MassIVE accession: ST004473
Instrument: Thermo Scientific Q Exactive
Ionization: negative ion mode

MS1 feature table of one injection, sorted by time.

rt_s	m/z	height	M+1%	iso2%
63	97.041	7.2e4	-	-
64	91.030	3.7e4	-	-
69	151.061	1.7e5	-	-
69	91.030	4.8e4	-	-
73	91.030	4.1e4	-	-
74	114.936	5.6e4	-	-
76	151.061	1.8e5	-	-
76	116.112	4.0e4	-	-
77	130.135	8.8e4	-	-
77	95.010	6.0e4	-	-
78	136.016	6.3e4	-	-
78	120.987	5.9e4	-	-
79	94.951	5.4e4	-	-
79	116.032	4.8e4	-	-
80	114.936	5.8e4	-	-
83	114.066	4.4e4	-	-
85	91.030	4.5e4	-	-
89	136.017	7.1e4	-	-
92	117.004	4.8e4	-	-
92	91.030	3.8e4	-	-
93	95.010	3.9e4	-	-
95	120.987	4.8e4	-	-
96	114.936	3.8e4	-	-
98	91.030	3.4e4	-	-
99	130.135	5.6e4	-	-
99	121.072	5.5e4	-	-
101	130.041	3.9e4	-	-
101	119.035	1.4e5	-	-
105	91.030	4.3e4	-	-
105	118.918	4.0e4	-	-
113	98.949	2.1e5	-	-
113	145.051	5.3e4	-	-
114	489.278	3.2e5	29	6
114	433.141	8.3e4	21	-
114	316.018	7.6e4	-	-
114	95.010	4.4e4	-	-
115	217.976	4.7e4	-	-
116	473.283	1.3e5	28	-
116	321.211	4.2e4	-	-
117	115.004	4.9e4	-	-
